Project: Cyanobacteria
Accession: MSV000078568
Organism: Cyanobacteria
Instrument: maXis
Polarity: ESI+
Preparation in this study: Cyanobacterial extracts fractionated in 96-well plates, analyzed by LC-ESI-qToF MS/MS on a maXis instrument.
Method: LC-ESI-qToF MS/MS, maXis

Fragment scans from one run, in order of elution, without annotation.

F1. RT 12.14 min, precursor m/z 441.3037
[439.713] 78.1 | [439.537] 29.4 | [439.442] 68.1 | [438.990] 28.8 | [438.708] 70.6 | [438.443] 100.0 | [416.178] 29.4 | [406.409] 35.6 | [399.451] 32.5 | [374.273] 37.5 | [359.382] 29.4 | [305.040] 28.1 | [276.250] 33.8 | [275.238] 54.4 | [266.086] 28.8 | [245.226] 30.6 | [227.061] 43.1 | [219.190] 31.3 | [188.193] 38.8 | [165.186] 35.0 | [138.090] 33.1 | [123.980] 30.0

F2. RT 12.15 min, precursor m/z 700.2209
[697.917] 8.1 | [697.835] 5.7 | [697.728] 11.8 | [657.750] 6.5 | [635.161] 11.2 | [626.701] 6.1 | [568.173] 5.9 | [567.155] 18.4 | [499.140] 17.2 | [497.570] 5.8 | [433.493] 6.6 | [432.135] 7.3 | [431.118] 45.9 | [363.098] 15.9 | [333.315] 7.1 | [328.892] 7.8 | [301.366] 5.5 | [296.102] 6.0 | [295.093] 6.6 | [266.100] 6.9 | [227.058] 100.0 | [159.040] 10.6

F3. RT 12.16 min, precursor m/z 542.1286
[540.586] 50.0 | [539.839] 100.0 | [539.573] 69.3 | [539.524] 67.3 | [529.630] 42.3 | [523.381] 61.5 | [508.527] 44.2 | [505.339] 39.4 | [497.224] 43.3 | [477.184] 42.3 | [455.450] 41.3 | [405.317] 54.8 | [371.337] 44.2 | [367.335] 39.4 | [361.275] 50.0 | [349.346] 39.4 | [301.203] 61.5 | [267.098] 40.4 | [203.220] 44.2 | [184.973] 38.5 | [166.162] 50.0 | [108.126] 51.0

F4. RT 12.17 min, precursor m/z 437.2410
[435.683] 54.1 | [435.535] 59.0 | [435.493] 70.5 | [435.398] 59.0 | [434.995] 63.9 | [434.495] 55.7 | [434.426] 70.5 | [375.442] 82.0 | [374.432] 72.1 | [371.360] 59.0 | [351.328] 63.9 | [305.308] 68.9 | [302.310] 68.9 | [243.046] 59.0 | [228.738] 67.2 | [227.061] 80.4 | [184.973] 100.0 | [165.086] 60.7 | [136.172] 96.7

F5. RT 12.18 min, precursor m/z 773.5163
[771.849] 100.0 | [771.213] 19.2 | [770.877] 9.3 | [759.359] 10.1 | [756.684] 8.9 | [752.867] 11.2 | [737.342] 12.3 | [736.832] 10.9 | [709.930] 9.6 | [703.195] 16.4 | [641.252] 9.6 | [635.177] 19.8 | [581.916] 9.3 | [576.660] 8.9 | [567.153] 22.2 | [499.136] 35.1 | [431.119] 29.5 | [364.098] 18.2 | [363.098] 39.5 | [228.062] 23.1 | [227.059] 98.4 | [159.041] 19.0

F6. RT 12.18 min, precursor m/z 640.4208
[638.805] 35.3 | [637.598] 38.4 | [588.538] 34.6 | [571.590] 45.9 | [570.580] 72.2 | [569.576] 48.1 | [466.757] 36.1 | [435.173] 34.6 | [429.668] 39.9 | [402.141] 36.8 | [334.352] 39.9 | [311.046] 38.4 | [305.040] 39.1 | [237.099] 41.4 | [230.225] 40.6 | [227.091] 44.4 | [227.054] 100.0 | [223.238] 37.6 | [215.069] 37.6 | [201.046] 35.3 | [108.130] 45.1 | [91.019] 38.4

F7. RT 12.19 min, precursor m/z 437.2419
[435.382] 61.8 | [435.303] 72.7 | [434.394] 76.3 | [434.355] 69.1 | [434.303] 70.9 | [406.315] 69.1 | [398.068] 96.3 | [381.240] 83.6 | [372.258] 80.0 | [369.046] 65.4 | [357.250] 63.6 | [320.939] 100.0 | [318.234] 90.9 | [303.190] 65.4 | [301.045] 81.8 | [149.057] 92.7

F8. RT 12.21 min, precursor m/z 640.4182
[638.782] 46.7 | [637.549] 80.0 | [584.449] 54.3 | [571.459] 49.5 | [570.443] 53.3 | [553.433] 71.4 | [520.700] 44.8 | [507.347] 42.9 | [483.915] 54.3 | [477.335] 47.6 | [437.250] 74.3 | [432.979] 50.5 | [301.239] 42.9 | [283.327] 83.8 | [266.023] 41.9 | [233.036] 43.8 | [228.979] 41.9 | [227.003] 100.0 | [189.137] 43.8 | [177.149] 46.7 | [141.088] 63.8 | [130.016] 47.6

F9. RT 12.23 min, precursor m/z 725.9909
[725.983] 19.4 | [724.094] 11.2 | [723.516] 15.9 | [711.481] 8.3 | [686.433] 29.2 | [685.434] 100.0 | [657.359] 18.8 | [641.834] 9.7 | [628.407] 10.6 | [606.906] 9.1 | [568.657] 10.2 | [560.862] 8.3 | [526.347] 8.0 | [498.911] 8.7 | [492.830] 11.0 | [430.912] 10.4 | [419.976] 9.7 | [317.244] 8.7 | [312.125] 7.8 | [226.951] 12.9 | [129.988] 8.0 | [107.086] 8.3

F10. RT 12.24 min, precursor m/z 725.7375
[725.732] 16.4 | [723.505] 23.7 | [723.417] 13.9 | [722.122] 12.4 | [688.443] 18.9 | [687.439] 16.0 | [686.432] 75.2 | [685.435] 100.0 | [592.889] 12.8 | [556.844] 10.1 | [540.361] 10.5 | [502.076] 12.2 | [430.909] 14.7 | [364.253] 10.9 | [337.925] 12.8 | [294.934] 17.7 | [278.182] 10.3 | [252.882] 10.7 | [227.956] 11.6 | [226.949] 24.8 | [199.133] 10.3 | [187.051] 12.0

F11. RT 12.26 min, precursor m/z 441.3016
[439.335] 28.2 | [439.238] 100.0 | [438.494] 44.2 | [438.233] 98.3 | [432.375] 23.2 | [419.013] 26.0 | [406.227] 33.1 | [404.262] 28.2 | [395.313] 23.8 | [373.229] 22.1 | [367.285] 26.5 | [317.073] 27.6 | [315.156] 26.5 | [307.224] 23.8 | [305.979] 27.1 | [303.183] 22.6 | [296.330] 26.0 | [270.970] 26.0 | [226.952] 47.0 | [173.080] 22.6 | [148.112] 22.1 | [133.082] 35.9

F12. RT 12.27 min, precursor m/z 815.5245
[813.863] 30.7 | [813.671] 29.5 | [813.414] 27.7 | [812.456] 28.3 | [794.504] 33.8 | [784.277] 31.9 | [745.942] 28.9 | [745.428] 33.8 | [608.921] 27.7 | [559.435] 43.4 | [494.323] 30.1 | [430.912] 48.2 | [413.288] 29.5 | [342.060] 30.7 | [320.862] 36.2 | [248.025] 28.9 | [239.154] 30.1 | [237.105] 28.3 | [226.949] 100.0 | [200.099] 27.7 | [170.152] 31.3 | [122.096] 30.1

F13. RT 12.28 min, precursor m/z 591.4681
[589.460] 37.6 | [589.416] 23.1 | [589.378] 37.3 | [589.366] 22.3 | [588.553] 25.1 | [588.451] 25.1 | [573.401] 29.6 | [567.796] 19.4 | [556.302] 21.1 | [553.449] 52.6 | [550.440] 19.8 | [534.587] 27.1 | [529.409] 25.1 | [525.283] 100.0 | [471.421] 18.6 | [390.170] 21.5 | [348.253] 19.4 | [296.325] 24.3 | [268.311] 21.1 | [252.869] 19.4 | [173.080] 21.1 | [163.070] 22.3

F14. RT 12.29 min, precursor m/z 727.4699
[725.721] 9.2 | [725.439] 11.1 | [714.706] 9.4 | [688.441] 15.0 | [687.433] 11.9 | [686.434] 31.3 | [685.433] 100.0 | [657.348] 9.8 | [634.884] 12.5 | [592.830] 15.7 | [583.882] 9.0 | [544.253] 9.2 | [541.837] 9.0 | [481.815] 9.0 | [387.243] 9.2 | [299.179] 9.4 | [287.138] 10.0 | [265.961] 15.4 | [236.159] 10.6 | [174.992] 9.4 | [108.075] 8.8 | [90.979] 12.5

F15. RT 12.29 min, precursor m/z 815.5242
[813.533] 83.0 | [813.453] 64.9 | [811.453] 51.1 | [692.947] 54.3 | [678.894] 51.1 | [646.845] 48.9 | [597.377] 52.1 | [591.252] 68.1 | [578.259] 47.9 | [535.260] 48.9 | [531.246] 62.8 | [481.308] 55.3 | [430.905] 46.8 | [363.318] 47.9 | [362.924] 57.4 | [300.059] 57.4 | [230.995] 59.6 | [226.950] 100.0 | [158.960] 63.8 | [151.128] 50.0 | [150.128] 56.4 | [108.077] 54.3

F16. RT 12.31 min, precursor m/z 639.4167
[639.409] 100.0 | [637.394] 11.5 | [636.504] 13.3 | [635.464] 7.2 | [575.485] 6.6 | [570.323] 9.2 | [569.317] 9.6 | [521.851] 6.9 | [437.187] 6.4 | [422.199] 8.6 | [418.226] 6.9 | [364.935] 7.6 | [363.937] 11.7 | [316.235] 6.6 | [303.896] 7.2 | [301.863] 8.9 | [298.972] 13.1 | [294.932] 6.6 | [261.130] 8.6 | [226.948] 10.2 | [197.982] 7.9 | [158.960] 10.9

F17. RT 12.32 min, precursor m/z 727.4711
[725.712] 13.6 | [724.745] 10.1 | [723.976] 11.0 | [706.472] 14.0 | [700.210] 13.8 | [687.446] 23.4 | [686.438] 77.2 | [685.435] 100.0 | [619.421] 11.7 | [608.051] 10.5 | [529.861] 13.3 | [524.834] 12.9 | [520.811] 9.8 | [488.872] 11.0 | [456.842] 10.1 | [430.919] 9.8 | [388.850] 15.7 | [349.196] 11.7 | [310.307] 11.0 | [265.957] 15.0 | [253.875] 10.1 | [226.957] 15.0

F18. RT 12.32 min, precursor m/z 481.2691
[481.262] 100.0 | [479.435] 5.6 | [479.280] 8.6 | [478.536] 7.8 | [465.539] 5.6 | [464.492] 6.9 | [442.301] 10.2 | [441.297] 13.7 | [436.493] 5.8 | [435.375] 6.0 | [435.171] 6.1 | [415.925] 5.8 | [357.076] 5.6 | [290.183] 5.8 | [285.281] 5.8 | [284.301] 7.2 | [277.897] 6.6 | [243.943] 5.4 | [226.262] 6.3 | [217.103] 5.4 | [176.941] 7.2 | [149.025] 5.4

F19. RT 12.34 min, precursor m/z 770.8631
[768.822] 7.6 | [767.510] 12.3 | [703.870] 7.8 | [702.861] 11.8 | [699.420] 7.6 | [635.862] 7.8 | [634.873] 29.3 | [627.407] 7.9 | [605.384] 7.8 | [566.889] 20.1 | [564.849] 9.2 | [515.099] 10.5 | [498.901] 41.2 | [476.672] 8.4 | [469.943] 8.8 | [430.914] 10.9 | [362.926] 29.3 | [294.937] 13.1 | [226.951] 100.0 | [165.095] 9.2 | [158.964] 23.0 | [108.081] 10.4

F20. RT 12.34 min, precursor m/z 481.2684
[481.262] 100.0 | [479.241] 6.9 | [479.202] 6.2 | [478.790] 6.6 | [478.483] 5.0 | [478.329] 4.9 | [478.270] 6.7 | [474.293] 5.6 | [442.297] 9.7 | [441.297] 22.6 | [439.346] 5.2 | [430.844] 6.8 | [417.156] 5.1 | [396.309] 5.0 | [394.876] 6.2 | [391.179] 5.8 | [284.284] 6.8 | [226.947] 5.4 | [205.132] 5.1 | [195.115] 4.9 | [129.985] 5.2 | [113.140] 7.3

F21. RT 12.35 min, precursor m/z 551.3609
[551.355] 100.0 | [548.592] 9.2 | [534.559] 9.2 | [498.548] 10.0 | [483.264] 10.6 | [482.270] 17.4 | [481.263] 16.8 | [458.865] 10.4 | [431.931] 12.1 | [419.264] 9.2 | [393.379] 9.6 | [288.170] 10.6 | [265.960] 12.1 | [256.268] 13.3 | [255.290] 9.2 | [243.139] 9.8 | [226.952] 15.7 | [222.167] 12.1 | [186.087] 9.0 | [171.141] 9.6 | [129.991] 11.5 | [124.135] 10.2

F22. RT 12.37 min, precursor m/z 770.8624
[768.541] 13.3 | [767.732] 13.5 | [767.531] 13.1 | [751.763] 11.0 | [751.234] 9.9 | [702.858] 16.1 | [638.431] 16.5 | [635.424] 10.1 | [634.872] 27.1 | [570.878] 9.9 | [566.889] 22.6 | [499.902] 10.6 | [498.896] 34.5 | [430.910] 52.9 | [422.875] 13.9 | [363.929] 17.3 | [362.923] 37.2 | [294.865] 12.5 | [277.212] 13.1 | [226.950] 100.0 | [158.962] 24.3 | [104.110] 11.8

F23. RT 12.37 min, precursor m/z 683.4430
[681.423] 52.0 | [680.444] 43.9 | [647.400] 47.9 | [618.466] 44.9 | [613.337] 100.0 | [597.448] 43.9 | [554.346] 44.9 | [543.231] 44.9 | [514.436] 43.9 | [466.520] 46.9 | [430.886] 47.9 | [394.245] 49.0 | [344.128] 46.9 | [312.215] 44.9 | [310.308] 45.9 | [298.922] 52.0 | [266.970] 46.9 | [250.967] 44.9 | [227.958] 94.9 | [226.945] 53.1 | [183.092] 50.0 | [134.018] 46.9

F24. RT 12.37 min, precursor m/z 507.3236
[507.320] 100.0 | [505.513] 14.9 | [505.436] 11.6 | [504.505] 14.1 | [504.296] 14.5 | [481.263] 11.0 | [471.252] 9.5 | [469.336] 10.4 | [443.939] 9.1 | [442.317] 9.6 | [441.297] 16.6 | [441.259] 9.3 | [439.175] 9.3 | [438.244] 16.4 | [437.234] 32.6 | [384.216] 10.0 | [298.169] 9.5 | [285.306] 11.2 | [265.963] 12.4 | [256.266] 11.4 | [254.280] 8.5 | [133.079] 11.6

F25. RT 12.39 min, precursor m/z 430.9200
[429.314] 22.4 | [429.270] 3.5 | [429.162] 6.9 | [428.225] 7.0 | [416.247] 6.0 | [415.249] 4.0 | [362.922] 6.3 | [341.166] 3.7 | [320.868] 4.7 | [296.940] 5.2 | [294.937] 3.7 | [261.110] 4.9 | [243.118] 3.9 | [227.947] 4.0 | [226.949] 100.0 | [208.019] 3.7 | [206.121] 4.1 | [198.837] 6.9 | [191.100] 5.4 | [182.890] 4.6 | [158.964] 20.6

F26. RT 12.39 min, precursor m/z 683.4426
[680.984] 37.4 | [680.579] 91.1 | [644.592] 39.0 | [639.313] 36.6 | [635.559] 39.0 | [613.339] 48.0 | [576.923] 36.6 | [549.110] 35.8 | [530.595] 35.8 | [521.252] 39.0 | [495.254] 41.5 | [435.068] 49.6 | [372.948] 39.8 | [369.347] 37.4 | [362.922] 46.3 | [285.303] 38.2 | [261.126] 36.6 | [239.126] 45.5 | [226.952] 100.0 | [186.096] 38.2 | [173.114] 35.8 | [158.960] 92.7

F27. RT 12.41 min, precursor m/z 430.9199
[429.394] 4.1 | [429.316] 16.7 | [429.282] 7.4 | [429.245] 5.1 | [429.171] 7.6 | [428.739] 4.4 | [428.299] 4.3 | [425.095] 4.0 | [415.253] 5.5 | [369.262] 4.2 | [362.928] 7.4 | [361.240] 4.5 | [327.147] 5.1 | [294.932] 4.0 | [227.953] 7.2 | [226.951] 100.0 | [197.989] 4.7 | [184.891] 5.4 | [158.964] 15.8 | [130.990] 5.4 | [126.096] 6.5 | [89.066] 4.3

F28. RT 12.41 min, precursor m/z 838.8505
[819.618] 11.4 | [816.265] 10.4 | [788.025] 10.4 | [772.491] 14.0 | [771.483] 11.8 | [770.849] 10.4 | [741.863] 11.8 | [714.761] 11.0 | [703.854] 14.6 | [702.862] 25.8 | [634.884] 25.4 | [567.898] 14.2 | [566.881] 32.8 | [498.896] 18.2 | [431.920] 12.0 | [430.916] 37.2 | [364.926] 12.5 | [362.926] 32.3 | [292.200] 12.5 | [226.951] 100.0 | [158.963] 26.2 | [133.982] 10.4

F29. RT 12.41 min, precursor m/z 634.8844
[633.377] 15.8 | [598.571] 11.1 | [587.414] 10.3 | [569.317] 19.0 | [566.888] 15.4 | [499.930] 11.9 | [498.901] 11.3 | [432.917] 17.0 | [431.917] 21.7 | [430.915] 73.1 | [401.937] 10.1 | [374.289] 12.8 | [363.270] 12.5 | [362.925] 78.1 | [313.265] 10.3 | [293.999] 11.1 | [265.958] 14.6 | [259.044] 10.7 | [226.951] 75.3 | [221.186] 13.2 | [210.049] 10.3 | [158.964] 100.0

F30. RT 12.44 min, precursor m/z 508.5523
[506.587] 64.0 | [505.568] 52.3 | [505.474] 68.6 | [470.370] 51.2 | [464.564] 55.8 | [442.353] 70.9 | [441.339] 65.1 | [437.279] 62.8 | [426.905] 52.3 | [421.285] 48.8 | [403.294] 51.2 | [346.892] 52.3 | [331.212] 48.8 | [308.926] 53.5 | [283.351] 52.3 | [257.161] 51.2 | [256.287] 88.4 | [231.870] 51.2 | [226.975] 100.0 | [212.098] 62.8 | [177.184] 61.6 | [158.983] 48.8

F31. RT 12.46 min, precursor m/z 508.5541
[506.575] 70.3 | [506.313] 35.9 | [505.359] 68.0 | [475.362] 43.0 | [442.343] 35.9 | [441.333] 96.2 | [441.282] 36.7 | [439.224] 35.9 | [439.190] 40.6 | [439.003] 35.9 | [438.278] 47.7 | [437.275] 66.4 | [430.967] 37.5 | [370.928] 39.8 | [356.813] 49.2 | [304.993] 35.2 | [303.179] 38.3 | [284.317] 57.1 | [256.289] 74.2 | [254.303] 37.5 | [226.971] 100.0 | [158.978] 37.5

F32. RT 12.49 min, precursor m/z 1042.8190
[974.818] 10.0 | [906.821] 24.9 | [838.858] 22.4 | [828.551] 11.7 | [770.833] 33.5 | [702.858] 14.9 | [641.153] 15.9 | [590.968] 10.0 | [520.359] 13.8 | [498.890] 17.2 | [466.540] 11.1 | [463.268] 9.6 | [455.284] 9.8 | [443.311] 9.6 | [430.909] 24.9 | [400.905] 9.8 | [363.926] 12.5 | [362.921] 37.6 | [301.181] 9.8 | [294.936] 16.9 | [226.951] 100.0 | [158.961] 14.0

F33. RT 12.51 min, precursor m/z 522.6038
[522.604] 100.0 | [520.585] 2.0 | [519.308] 0.8 | [519.275] 0.6 | [518.837] 0.8 | [518.382] 0.5 | [518.321] 0.6 | [485.786] 0.5 | [461.317] 0.6 | [458.948] 0.5 | [456.837] 0.7 | [455.280] 0.6 | [453.174] 0.6 | [320.870] 1.1 | [284.295] 0.8 | [271.321] 0.6 | [271.292] 0.6 | [270.316] 2.0 | [268.299] 0.6 | [184.891] 1.0 | [172.851] 0.6 | [164.165] 0.7
